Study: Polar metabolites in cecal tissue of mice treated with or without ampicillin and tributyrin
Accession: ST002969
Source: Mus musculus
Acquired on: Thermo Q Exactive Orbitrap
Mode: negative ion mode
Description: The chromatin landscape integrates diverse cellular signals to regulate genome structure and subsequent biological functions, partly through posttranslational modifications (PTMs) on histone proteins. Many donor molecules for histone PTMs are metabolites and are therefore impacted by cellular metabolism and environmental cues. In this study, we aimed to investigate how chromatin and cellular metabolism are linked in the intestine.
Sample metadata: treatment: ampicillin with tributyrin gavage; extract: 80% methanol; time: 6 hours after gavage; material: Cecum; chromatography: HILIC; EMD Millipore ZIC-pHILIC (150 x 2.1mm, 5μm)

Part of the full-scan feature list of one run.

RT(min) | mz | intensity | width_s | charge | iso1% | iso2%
2.38 | 99.045 | 1.9e5 | 18 | - | - | -
2.38 | 211.046 | 1.5e5 | 11 | - | - | -
2.38 | 221.155 | 1.4e5 | 12 | - | - | -
2.38 | 274.112 | 1.2e5 | 9 | - | - | -
2.39 | 531.273 | 4.8e5 | 16 | - | - | -
2.39 | 786.566 | 3.7e5 | 25 | - | - | -
2.39 | 511.305 | 2.9e5 | 14 | 1 | 34 | -
2.39 | 814.597 | 2.7e5 | 23 | - | - | -
2.39 | 817.578 | 2.5e5 | 21 | - | - | -
2.39 | 533.290 | 2.3e5 | 13 | - | - | -
2.39 | 789.585 | 2.3e5 | 32 | - | - | -
2.39 | 799.533 | 2.1e5 | 18 | - | - | -
2.39 | 758.569 | 2.0e5 | 25 | - | - | -
2.39 | 688.492 | 1.8e5 | 18 | - | - | -
2.39 | 814.524 | 1.8e5 | 9 | - | - | -
2.39 | 529.447 | 1.4e5 | 7 | - | - | -
2.39 | 503.266 | 9.5e4 | 11 | - | - | -
2.39 | 730.479 | 9.5e4 | 11 | - | - | -
2.41 | 61.008 | 1.2e5 | 14 | - | - | -
2.41 | 299.202 | 1.0e5 | 13 | - | - | -
2.41 | 258.153 | 8.2e4 | 9 | - | - | -
2.41 | 226.181 | 5.9e4 | 13 | - | - | -
2.42 | 471.333 | 5.2e5 | 14 | 1 | 25 | -
2.42 | 698.486 | 4.0e5 | 20 | - | - | -
2.42 | 849.606 | 1.6e5 | 23 | - | - | -
2.42 | 841.579 | 1.3e5 | 20 | - | - | -
2.42 | 455.353 | 1.3e5 | 14 | - | - | -
2.42 | 858.618 | 1.1e5 | 11 | - | - | -
2.42 | 758.535 | 1.0e5 | 9 | - | - | -
2.42 | 494.294 | 7.9e4 | 9 | - | - | -
2.44 | 185.155 | 4.5e5 | 14 | 1 | 16 | -
2.44 | 197.155 | 2.5e5 | 11 | - | - | -
2.44 | 237.150 | 1.9e5 | 11 | 1 | 17 | -
2.44 | 113.061 | 1.2e5 | 18 | - | - | -
2.44 | 279.197 | 1.1e5 | 13 | - | - | -
2.44 | 263.142 | 7.2e4 | 11 | - | - | -
2.44 | 233.097 | 6.8e4 | 7 | - | - | -
2.45 | 442.191 | 2.6e5 | 13 | 1 | 21 | -
2.45 | 762.567 | 1.4e5 | 7 | - | - | -
2.45 | 815.563 | 1.2e5 | 23 | - | - | -
2.45 | 445.332 | 7.1e4 | 16 | - | - | -
2.45 | 467.312 | 6.4e4 | 13 | - | - | -
2.47 | 215.165 | 4.7e5 | 9 | 1 | 14 | -
2.47 | 195.139 | 4.1e5 | 9 | 1 | 13 | -
2.47 | 244.138 | 2.0e5 | 11 | 1 | 27 | -
2.47 | 249.150 | 1.5e5 | 11 | - | - | -
2.47 | 273.134 | 1.5e5 | 16 | - | - | -
2.47 | 309.207 | 1.2e5 | 20 | - | - | -
2.47 | 185.082 | 9.0e4 | 14 | - | - | -
2.47 | 61.997 | 7.2e4 | 32 | - | - | -
2.48 | 607.386 | 3.2e5 | 16 | 1 | 39 | -
2.48 | 524.279 | 3.0e5 | 13 | 1 | 40 | -
2.48 | 871.533 | 2.2e5 | 14 | 1 | 45 | -
2.48 | 529.257 | 1.4e5 | 14 | - | - | -
2.48 | 481.257 | 1.1e5 | 14 | 1 | 47 | -
2.48 | 505.258 | 9.9e4 | 14 | - | - | -
2.48 | 869.518 | 9.1e4 | 9 | - | - | -
2.48 | 527.268 | 6.9e4 | 11 | - | - | -
2.48 | 718.532 | 6.6e4 | 13 | - | - | -
2.50 | 148.953 | 1.0e5 | 22 | - | - | -
2.50 | 193.123 | 8.3e4 | 9 | - | - | -
2.50 | 260.096 | 7.4e4 | 13 | - | - | -
2.51 | 669.451 | 9.8e4 | 25 | - | - | -
2.53 | 256.101 | 5.7e5 | 11 | 1 | 15 | -
2.53 | 207.070 | 1.3e5 | 7 | - | - | -
2.53 | 150.067 | 1.1e5 | 18 | - | - | -
2.53 | 93.009 | 8.0e4 | 11 | - | - | -
2.53 | 212.112 | 6.5e4 | 9 | - | - | -
2.54 | 593.370 | 4.5e5 | 16 | - | - | -
2.54 | 495.279 | 3.9e5 | 13 | 1 | 26 | -
2.54 | 478.295 | 2.7e5 | 13 | 1 | 22 | -
2.54 | 806.500 | 1.9e5 | 18 | - | - | -
2.54 | 469.258 | 1.5e5 | 11 | - | - | -
2.54 | 479.161 | 1.1e5 | 14 | - | - | -
2.54 | 455.242 | 1.0e5 | 14 | - | - | -
2.54 | 465.286 | 1.0e5 | 11 | - | - | -
2.54 | 552.337 | 8.4e4 | 18 | - | - | -
2.54 | 732.564 | 7.8e4 | 18 | - | - | -
2.54 | 760.552 | 6.8e4 | 14 | - | - | -
2.54 | 784.587 | 6.5e4 | 18 | - | - | -
2.54 | 621.438 | 6.3e4 | 13 | - | - | -
2.54 | 484.238 | 6.1e4 | 20 | - | - | -
2.54 | 845.518 | 5.9e4 | 14 | - | - | -
2.56 | 91.030 | 3.5e5 | 27 | - | - | -
2.56 | 134.036 | 2.0e5 | 25 | - | - | -
2.56 | 121.052 | 1.6e5 | 27 | - | - | -
2.56 | 105.046 | 1.3e5 | 29 | - | - | -
2.56 | 148.052 | 1.2e5 | 27 | - | - | -
2.56 | 211.134 | 1.2e5 | 13 | - | - | -
2.56 | 96.057 | 1.2e5 | 25 | - | - | -
2.56 | 186.078 | 1.2e5 | 29 | - | - | -
2.56 | 236.078 | 9.9e4 | 9 | - | - | -
2.56 | 247.136 | 7.4e4 | 13 | - | - | -
2.56 | 387.025 | 6.6e4 | 11 | - | - | -
2.56 | 149.047 | 6.5e4 | 23 | - | - | -
2.56 | 116.026 | 6.2e4 | 23 | - | - | -
2.56 | 288.128 | 6.2e4 | 9 | - | - | -
2.56 | 188.112 | 5.9e4 | 9 | - | - | -
2.57 | 476.278 | 5.2e5 | 14 | 1 | 25 | -
2.57 | 784.514 | 5.0e5 | 16 | 1 | 48 | -
2.57 | 807.503 | 4.4e5 | 18 | - | - | -
2.57 | 515.305 | 2.6e5 | 18 | 1 | 50 | -
2.57 | 847.536 | 1.5e5 | 14 | - | - | -
2.57 | 805.494 | 1.1e5 | 13 | - | - | -
2.57 | 449.276 | 1.1e5 | 11 | - | - | -
2.57 | 488.269 | 7.8e4 | 11 | - | - | -
2.57 | 821.522 | 7.6e4 | 14 | - | - | -
2.57 | 495.224 | 6.6e4 | 11 | - | - | -
2.57 | 525.141 | 6.3e4 | 14 | - | - | -
2.57 | 580.367 | 6.0e4 | 9 | - | - | -
2.57 | 445.296 | 5.9e4 | 13 | - | - | -
2.59 | 253.145 | 3.9e5 | 11 | 1 | 14 | -
2.59 | 349.002 | 3.4e5 | 13 | 1 | 20 | -
2.59 | 313.239 | 1.8e5 | 27 | - | - | -
2.59 | 209.155 | 6.7e4 | 11 | - | - | -
2.60 | 782.500 | 1.5e5 | 22 | 1 | 59 | -
2.60 | 869.576 | 1.4e5 | 14 | - | - | -
2.60 | 695.434 | 1.1e5 | 16 | - | - | -
2.60 | 710.426 | 9.9e4 | 18 | - | - | -
2.60 | 850.523 | 6.7e4 | 14 | - | - | -
2.60 | 853.645 | 6.6e4 | 16 | - | - | -
2.60 | 871.655 | 6.2e4 | 11 | - | - | -
2.62 | 173.118 | 4.2e5 | 9 | - | - | -
2.62 | 169.123 | 2.0e5 | 11 | - | - | -
2.62 | 315.254 | 1.7e5 | 14 | 1 | 21 | -
2.62 | 215.129 | 1.6e5 | 11 | - | - | -
2.62 | 183.103 | 7.3e4 | 13 | - | - | -
2.62 | 298.148 | 6.8e4 | 13 | - | - | -
2.62 | 315.197 | 5.7e4 | 20 | - | - | -
2.63 | 637.396 | 4.5e5 | 20 | 1 | 39 | -
2.63 | 758.498 | 2.3e5 | 18 | 1 | 37 | -
2.63 | 720.447 | 7.2e4 | 7 | - | - | -
2.63 | 624.384 | 7.0e4 | 14 | - | - | -
2.63 | 631.278 | 6.7e4 | 14 | - | - | -
2.63 | 719.466 | 6.2e4 | 11 | - | - | -
2.63 | 680.415 | 5.8e4 | 7 | - | - | -
2.63 | 477.249 | 5.6e4 | 7 | - | - | -
2.65 | 152.035 | 1.3e5 | 11 | - | - | -
2.65 | 199.043 | 1.3e5 | 9 | - | - | -
2.65 | 240.994 | 1.0e5 | 9 | - | - | -
2.65 | 209.095 | 8.6e4 | 9 | - | - | -
2.65 | 167.108 | 7.9e4 | 9 | - | - | -
2.66 | 694.430 | 2.5e5 | 18 | - | - | -
2.66 | 639.412 | 2.5e5 | 16 | - | - | -
2.66 | 855.658 | 2.0e5 | 22 | 1 | 49 | -
2.66 | 648.425 | 1.9e5 | 20 | 1 | 42 | -
2.66 | 552.301 | 1.3e5 | 18 | 1 | 38 | -
2.66 | 857.675 | 1.3e5 | 16 | 1 | 55 | -
2.66 | 453.283 | 7.4e4 | 11 | - | - | -
2.68 | 92.026 | 3.7e5 | 25 | - | - | -
2.68 | 65.014 | 3.0e5 | 27 | - | - | -
2.68 | 68.014 | 2.9e5 | 16 | - | - | -
2.68 | 133.052 | 1.8e5 | 25 | - | - | -
2.68 | 260.107 | 1.2e5 | 11 | - | - | -
2.68 | 138.067 | 1.2e5 | 23 | - | - | -
2.68 | 66.010 | 1.2e5 | 16 | - | - | -
2.68 | 69.009 | 1.1e5 | 16 | - | - | -
2.68 | 243.197 | 8.1e4 | 13 | - | - | -
2.68 | 146.072 | 7.6e4 | 23 | - | - | -
2.68 | 98.036 | 6.3e4 | 23 | - | - | -
2.69 | 575.359 | 4.1e5 | 16 | - | - | -
2.69 | 773.582 | 3.3e5 | 16 | - | - | -
2.69 | 623.380 | 2.2e5 | 27 | - | - | -
2.69 | 529.284 | 2.1e5 | 14 | 1 | 34 | -
2.69 | 819.518 | 1.4e5 | 13 | - | - | -
2.69 | 726.458 | 1.1e5 | 16 | - | - | -
2.69 | 614.456 | 1.0e5 | 14 | - | - | -
2.69 | 662.441 | 8.0e4 | 13 | - | - | -
2.69 | 441.322 | 7.5e4 | 9 | - | - | -
2.69 | 801.612 | 7.4e4 | 16 | - | - | -
2.69 | 473.282 | 7.0e4 | 27 | - | - | -
2.71 | 221.082 | 5.4e5 | 9 | 1 | 12 | -
2.71 | 120.057 | 2.4e5 | 25 | - | - | -
2.71 | 130.041 | 1.9e5 | 25 | - | - | -
2.71 | 135.045 | 1.4e5 | 13 | - | - | -
2.71 | 72.987 | 1.4e5 | 7 | - | - | -
2.71 | 147.068 | 1.3e5 | 25 | - | - | -
2.71 | 150.067 | 1.3e5 | 18 | - | - | -
2.71 | 131.036 | 1.2e5 | 25 | - | - | -
2.71 | 108.057 | 1.1e5 | 25 | - | - | -
2.71 | 136.017 | 9.9e4 | 9 | - | - | -
2.71 | 134.072 | 9.8e4 | 23 | - | - | -
2.71 | 206.028 | 9.1e4 | 9 | - | - | -
2.71 | 93.010 | 8.5e4 | 14 | - | - | -
2.71 | 363.018 | 7.7e4 | 9 | - | - | -
2.71 | 347.071 | 7.2e4 | 9 | - | - | -
2.71 | 144.057 | 6.8e4 | 23 | - | - | -
2.71 | 107.038 | 6.0e4 | 22 | - | - | -
2.71 | 104.026 | 5.6e4 | 20 | - | - | -
2.72 | 494.258 | 5.9e5 | 14 | 1 | 34 | -
2.72 | 775.597 | 3.3e5 | 18 | 1 | 44 | -
2.72 | 487.328 | 2.7e5 | 16 | 1 | 33 | -
2.72 | 687.545 | 1.9e5 | 14 | - | - | -
2.72 | 687.333 | 1.5e5 | 11 | - | - | -
2.72 | 642.487 | 1.5e5 | 14 | 1 | 52 | -
2.72 | 475.307 | 1.1e5 | 13 | - | - | -
2.72 | 573.345 | 7.0e4 | 11 | - | - | -
2.74 | 143.071 | 3.6e5 | 9 | - | - | -
2.74 | 274.124 | 3.3e5 | 11 | 1 | 11 | -
2.74 | 155.108 | 1.9e5 | 14 | - | - | -
2.74 | 144.992 | 9.1e4 | 9 | - | - | -
2.74 | 239.140 | 7.9e4 | 25 | - | - | -
2.74 | 284.133 | 5.8e4 | 9 | - | - | -
2.75 | 616.471 | 4.8e5 | 14 | 1 | 38 | -
2.75 | 719.536 | 2.8e5 | 13 | 1 | 38 | -
2.75 | 492.243 | 2.4e5 | 9 | - | - | -
2.75 | 576.363 | 1.7e5 | 14 | - | - | -
2.75 | 440.191 | 1.6e5 | 11 | - | - | -
2.75 | 640.418 | 1.2e5 | 14 | - | - | -
2.75 | 774.586 | 1.1e5 | 14 | - | - | -
2.75 | 735.530 | 1.1e5 | 9 | - | - | -
2.75 | 499.201 | 9.8e4 | 9 | - | - | -
2.75 | 666.399 | 9.7e4 | 14 | - | - | -
2.75 | 583.257 | 9.0e4 | 13 | - | - | -
2.75 | 597.272 | 6.1e4 | 11 | - | - | -
2.77 | 253.108 | 4.2e5 | 9 | 1 | 16 | -
2.77 | 144.046 | 2.2e5 | 11 | - | - | -
2.77 | 71.014 | 9.5e4 | 45 | - | - | -
2.77 | 118.030 | 9.2e4 | 7 | - | - | -
2.77 | 225.008 | 6.2e4 | 9 | - | - | -
2.78 | 761.547 | 3.2e5 | 14 | 1 | 42 | -
2.78 | 635.417 | 1.7e5 | 22 | 1 | 52 | -
2.78 | 733.550 | 1.6e5 | 14 | - | - | -
2.78 | 688.548 | 9.3e4 | 13 | - | - | -
2.78 | 606.378 | 7.3e4 | 7 | - | - | -
2.78 | 688.336 | 5.8e4 | 9 | - | - | -
2.78 | 461.364 | 5.7e4 | 13 | - | - | -
2.80 | 187.098 | 5.5e5 | 11 | 1 | 9 | -
2.80 | 169.087 | 3.9e5 | 9 | - | - | -
2.80 | 220.062 | 3.4e5 | 9 | - | - | -
2.80 | 333.008 | 2.1e5 | 9 | - | - | -
2.80 | 380.129 | 2.1e5 | 9 | - | - | -
2.80 | 221.095 | 1.1e5 | 7 | - | - | -
2.80 | 146.025 | 8.9e4 | 9 | - | - | -
2.80 | 200.093 | 8.2e4 | 11 | - | - | -
2.80 | 114.020 | 6.5e4 | 23 | - | - | -
2.80 | 223.110 | 5.9e4 | 9 | - | - | -
2.81 | 439.188 | 5.7e5 | 11 | - | - | -
2.81 | 510.290 | 4.0e5 | 11 | 1 | 36 | -
2.81 | 470.349 | 1.9e5 | 7 | - | - | -
2.81 | 519.144 | 1.9e5 | 9 | - | - | -
2.81 | 601.177 | 1.5e5 | 7 | - | - | -
2.81 | 603.354 | 1.2e5 | 11 | - | - | -
2.81 | 607.421 | 1.2e5 | 9 | - | - | -
2.81 | 546.393 | 1.1e5 | 9 | - | - | -
2.81 | 606.410 | 1.1e5 | 9 | - | - | -
2.81 | 448.241 | 9.3e4 | 5 | - | - | -
2.81 | 619.349 | 8.7e4 | 11 | - | - | -
2.81 | 463.343 | 8.5e4 | 11 | - | - | -
2.81 | 447.348 | 6.8e4 | 9 | - | - | -
2.83 | 202.091 | 4.9e5 | 7 | - | - | -
2.83 | 145.052 | 2.9e5 | 5 | - | - | -
2.83 | 164.021 | 2.8e5 | 9 | - | - | -
2.83 | 286.622 | 2.5e5 | 9 | 2 | 32 | -
2.83 | 351.218 | 2.4e5 | 11 | 1 | 24 | -
2.83 | 262.124 | 2.0e5 | 9 | - | - | -
2.83 | 383.244 | 1.9e5 | 9 | - | - | -
2.83 | 201.113 | 1.6e5 | 14 | - | - | -
2.83 | 185.118 | 1.5e5 | 14 | - | - | -
2.83 | 433.332 | 1.4e5 | 9 | - | - | -
2.83 | 177.092 | 1.1e5 | 7 | - | - | -
2.83 | 227.129 | 1.0e5 | 9 | - | - | -
2.83 | 153.092 | 8.9e4 | 9 | - | - | -
2.83 | 257.103 | 8.1e4 | 11 | - | - | -
2.83 | 287.223 | 7.1e4 | 12 | - | - | -
2.83 | 437.268 | 6.7e4 | 9 | - | - | -
2.83 | 285.614 | 6.5e4 | 7 | - | - | -
2.83 | 302.143 | 5.8e4 | 12 | - | - | -
2.83 | 604.326 | 5.7e5 | 11 | - | - | -
2.83 | 463.284 | 5.4e5 | 11 | - | - | -
2.83 | 594.377 | 4.8e5 | 9 | - | - | -
2.83 | 592.362 | 4.3e5 | 9 | - | - | -
2.83 | 522.356 | 3.1e5 | 12 | - | - | -
2.83 | 444.333 | 3.0e5 | 5 | - | - | -
2.83 | 624.425 | 3.0e5 | 12 | 1 | 44 | -
2.83 | 606.342 | 2.8e5 | 7 | - | - | -
2.83 | 628.326 | 2.7e5 | 9 | - | - | -
2.83 | 447.312 | 2.0e5 | 25 | - | - | -
2.83 | 468.334 | 1.9e5 | 9 | - | - | -
2.83 | 678.399 | 1.4e5 | 7 | - | - | -
2.86 | 249.078 | 5.9e5 | 7 | 2 | 28 | -
2.86 | 168.030 | 5.8e5 | 7 | - | - | -
2.86 | 329.233 | 5.4e5 | 9 | 1 | 20 | -
2.86 | 157.087 | 5.0e5 | 9 | - | - | -
2.86 | 154.087 | 4.1e5 | 9 | - | - | -
2.86 | 127.113 | 3.8e5 | 7 | - | - | -
2.86 | 141.092 | 3.7e5 | 9 | - | - | -
2.86 | 343.140 | 3.2e5 | 5 | - | - | -
2.86 | 297.134 | 3.2e5 | 7 | - | - | -
2.86 | 302.599 | 3.1e5 | 7 | 2 | 20 | -
2.86 | 173.118 | 2.8e5 | 11 | - | - | -
2.86 | 234.064 | 2.5e5 | 7 | - | - | -
2.86 | 59.014 | 2.3e5 | 38 | - | - | -
2.86 | 127.077 | 2.3e5 | 5 | - | - | -
2.86 | 327.218 | 2.1e5 | 16 | 1 | 17 | -
2.86 | 229.108 | 1.9e5 | 7 | - | - | -
2.86 | 280.123 | 1.7e5 | 5 | - | - | -
2.86 | 199.098 | 1.7e5 | 9 | - | - | -
2.86 | 72.988 | 1.7e5 | 5 | - | - | -
2.86 | 255.133 | 1.7e5 | 7 | - | - | -
2.86 | 247.072 | 1.7e5 | 5 | - | - | -
2.86 | 155.071 | 1.5e5 | 11 | - | - | -
2.86 | 353.233 | 1.5e5 | 9 | - | - | -
2.86 | 243.124 | 1.5e5 | 12 | - | - | -
2.86 | 185.028 | 1.4e5 | 7 | - | - | -
2.86 | 275.150 | 1.4e5 | 9 | - | - | -
2.86 | 278.606 | 1.4e5 | 7 | - | - | -
2.86 | 309.643 | 1.3e5 | 7 | - | - | -
2.86 | 200.129 | 1.2e5 | 7 | - | - | -
2.86 | 199.134 | 1.1e5 | 20 | - | - | -
2.86 | 243.172 | 1.1e5 | 5 | - | - | -
2.86 | 331.249 | 1.1e5 | 9 | - | - | -
2.86 | 183.103 | 1.1e5 | 7 | - | - | -
2.86 | 262.096 | 1.1e5 | 5 | - | - | -
2.86 | 246.092 | 1.0e5 | 7 | - | - | -
2.86 | 369.229 | 1.0e5 | 7 | - | - | -
2.86 | 213.113 | 1.0e5 | 16 | - | - | -
2.86 | 308.635 | 1.0e5 | 9 | - | - | -
2.86 | 242.070 | 9.8e4 | 7 | - | - | -
2.86 | 229.156 | 9.8e4 | 7 | - | - | -
2.86 | 211.098 | 9.7e4 | 9 | - | - | -
2.86 | 289.130 | 8.8e4 | 27 | - | - | -
2.86 | 197.082 | 8.6e4 | 9 | - | - | -
2.86 | 263.130 | 8.5e4 | 7 | - | - | -
2.86 | 125.097 | 7.6e4 | 9 | - | - | -
2.86 | 175.062 | 7.5e4 | 20 | - | - | -
2.86 | 152.072 | 7.3e4 | 7 | - | - | -
2.86 | 188.093 | 7.3e4 | 12 | - | - | -
2.86 | 214.108 | 7.3e4 | 7 | - | - | -
2.86 | 99.082 | 7.0e4 | 7 | - | - | -
2.86 | 351.184 | 6.9e4 | 7 | - | - | -
2.86 | 257.176 | 6.8e4 | 9 | - | - | -
2.86 | 245.140 | 6.7e4 | 9 | - | - | -
2.86 | 144.103 | 6.6e4 | 9 | - | - | -
2.86 | 229.144 | 6.4e4 | 11 | - | - | -
2.86 | 80.965 | 5.8e4 | 9 | - | - | -
2.86 | 197.118 | 5.7e4 | 9 | - | - | -
2.86 | 269.103 | 5.6e4 | 9 | - | - | -
2.86 | 531.300 | 5.9e5 | 9 | - | - | -
2.86 | 460.284 | 5.8e5 | 9 | 1 | 49 | -
2.86 | 582.377 | 5.6e5 | 7 | - | - | -
2.86 | 843.436 | 5.5e5 | 5 | - | - | -
2.86 | 469.267 | 5.3e5 | 7 | - | - | -
2.86 | 596.391 | 4.9e5 | 11 | 1 | 29 | -
2.86 | 511.274 | 4.7e5 | 7 | - | - | -
2.86 | 450.299 | 4.4e5 | 7 | 1 | 45 | -
2.86 | 482.121 | 4.0e5 | 9 | - | - | -
2.86 | 665.283 | 3.9e5 | 7 | - | - | -
2.86 | 552.368 | 3.5e5 | 7 | - | - | -
2.86 | 438.272 | 3.5e5 | 11 | - | - | -
2.86 | 621.364 | 3.5e5 | 7 | - | - | -
2.86 | 493.350 | 3.4e5 | 9 | - | - | -
2.86 | 562.316 | 3.2e5 | 7 | - | - | -
2.86 | 633.400 | 3.1e5 | 7 | - | - | -
2.86 | 445.296 | 2.9e5 | 7 | - | - | -
2.86 | 507.224 | 2.8e5 | 7 | - | - | -
2.86 | 622.372 | 2.7e5 | 5 | - | - | -
2.86 | 593.407 | 2.6e5 | 9 | - | - | -
2.86 | 593.274 | 2.5e5 | 7 | 1 | 62 | -
2.86 | 660.344 | 2.4e5 | 7 | - | - | -
2.86 | 611.379 | 2.2e5 | 11 | - | - | -
2.86 | 492.309 | 2.1e5 | 11 | - | - | -
2.86 | 616.362 | 2.1e5 | 9 | - | - | -
2.86 | 552.294 | 2.0e5 | 7 | - | - | -
2.86 | 615.318 | 1.8e5 | 5 | - | - | -
2.86 | 490.330 | 1.8e5 | 9 | - | - | -
2.86 | 650.403 | 1.7e5 | 7 | 1 | 62 | -
2.86 | 697.358 | 1.7e5 | 9 | - | - | -
2.86 | 650.368 | 1.7e5 | 9 | - | - | -
2.86 | 663.268 | 1.7e5 | 7 | - | - | -
2.86 | 664.384 | 1.6e5 | 5 | - | - | -
2.86 | 493.317 | 1.4e5 | 9 | - | - | -
2.86 | 458.260 | 1.4e5 | 7 | - | - | -
2.86 | 544.268 | 1.3e5 | 11 | - | - | -
2.86 | 635.380 | 1.2e5 | 11 | - | - | -
2.86 | 477.321 | 1.2e5 | 9 | - | - | -
2.86 | 507.152 | 8.8e4 | 7 | - | - | -
2.89 | 215.093 | 4.9e5 | 7 | - | - | -
2.89 | 172.098 | 4.2e5 | 7 | - | - | -
2.89 | 253.051 | 4.2e5 | 9 | 1 | 16 | -
2.89 | 91.022 | 4.1e5 | 7 | - | - | -
2.89 | 288.620 | 3.9e5 | 7 | 2 | 35 | -
2.89 | 304.113 | 3.8e5 | 7 | - | - | -
2.89 | 261.134 | 3.6e5 | 7 | - | - | -
2.89 | 225.017 | 3.5e5 | 7 | - | - | -
2.89 | 182.046 | 3.1e5 | 7 | - | - | -
2.89 | 343.213 | 2.8e5 | 7 | - | - | -
2.89 | 287.612 | 2.8e5 | 7 | - | - | -
2.89 | 175.098 | 2.7e5 | 9 | - | - | -
2.89 | 202.054 | 2.6e5 | 9 | - | - | -
2.89 | 131.071 | 2.6e5 | 7 | - | - | -
2.89 | 409.236 | 2.4e5 | 11 | 1 | 19 | -
2.89 | 375.185 | 2.3e5 | 7 | - | - | -
2.89 | 173.082 | 2.2e5 | 9 | - | - | -
2.89 | 159.067 | 2.2e5 | 11 | - | - | -
2.89 | 189.113 | 2.1e5 | 7 | - | - | -
2.89 | 185.082 | 2.1e5 | 9 | - | - | -
2.89 | 101.061 | 2.0e5 | 9 | - | - | -
2.89 | 201.077 | 2.0e5 | 7 | - | - | -
2.89 | 87.009 | 1.9e5 | 20 | - | - | -
